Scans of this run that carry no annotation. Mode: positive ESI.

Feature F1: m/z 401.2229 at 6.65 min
mz, Relative intensity
55.056, 126
67.056, 181
69.072, 143
79.056, 151
81.072, 150
91.056, 158
93.072, 200
119.088, 115
131.088, 109
221.120, 357
329.179, 127
347.190, 214
365.201, 999
383.211, 638

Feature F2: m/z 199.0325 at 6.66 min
mz, Relative intensity
55.936, 40
74.098, 180
78.999, 86
83.087, 42
97.010, 223
100.077, 40
106.994, 368
125.005, 999
128.953, 49
130.010, 43
146.964, 56
148.021, 80
158.005, 416
176.016, 331

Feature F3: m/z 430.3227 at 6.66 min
mz, Relative intensity
57.035, 22
60.082, 131
69.072, 28
81.072, 32
85.030, 805
95.088, 40
109.103, 27
121.103, 25
135.119, 19
144.104, 31
205.198, 27
223.209, 29
287.226, 73
430.322, 999

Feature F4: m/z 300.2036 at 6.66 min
mz, Relative intensity
55.056, 140
67.056, 232
69.072, 201
79.056, 380
81.072, 318
93.072, 592
95.087, 239
107.087, 361
121.103, 253
163.150, 754
205.162, 134
223.173, 136
283.177, 999
300.202, 282

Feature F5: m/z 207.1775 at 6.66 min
mz, Relative intensity
67.056, 316
81.072, 311
84.962, 233
93.072, 200
95.087, 293
107.087, 205
109.103, 266
119.088, 264
123.119, 190
133.103, 290
147.119, 194
184.972, 244
189.166, 808
207.177, 999

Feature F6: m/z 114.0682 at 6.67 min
mz, Relative intensity
68.051, 82
69.072, 10
70.067, 7
71.031, 7
72.046, 12
72.939, 37
79.056, 8
86.073, 102
86.098, 6
90.950, 14
91.003, 41
100.008, 9
104.084, 22
114.068, 999

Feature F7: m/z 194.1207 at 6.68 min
mz, Relative intensity
58.067, 182
82.935, 18
107.051, 64
109.961, 15
135.046, 630
141.972, 24
149.062, 19
170.975, 53
176.073, 18
194.120, 999

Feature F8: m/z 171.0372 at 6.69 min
mz, Relative intensity
55.056, 93
72.046, 486
78.999, 146
83.087, 135
88.955, 39
89.073, 578
97.010, 746
120.026, 427
125.963, 46
130.010, 383
130.969, 58
148.021, 999
148.979, 187
171.037, 84

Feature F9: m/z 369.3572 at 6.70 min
mz, Relative intensity
67.056, 93
69.072, 84
81.072, 200
83.087, 93
95.087, 191
105.072, 78
107.087, 86
109.103, 207
135.119, 132
147.119, 232
149.135, 77
161.135, 177
175.150, 79
369.357, 999

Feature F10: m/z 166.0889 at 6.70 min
mz, Relative intensity
83.932, 38
84.961, 108
102.024, 23
102.972, 27
103.056, 42
120.083, 999
131.051, 25
142.969, 259
166.088, 68

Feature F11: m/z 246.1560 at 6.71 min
mz, Relative intensity
55.056, 102
58.997, 161
67.056, 119
69.072, 181
81.072, 233
86.992, 96
87.028, 191
142.161, 360
176.974, 97
194.986, 88
200.149, 203
228.126, 105
229.129, 498
246.157, 999

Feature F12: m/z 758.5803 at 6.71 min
mz, Relative intensity
60.082, 83
71.075, 35
86.098, 384
98.986, 26
104.109, 28
125.002, 220
184.076, 999
758.579, 650

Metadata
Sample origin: Homo sapiens
Study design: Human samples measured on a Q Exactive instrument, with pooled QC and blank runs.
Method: Q Exactive
Study: data grenoble-08-06-2020-blabla
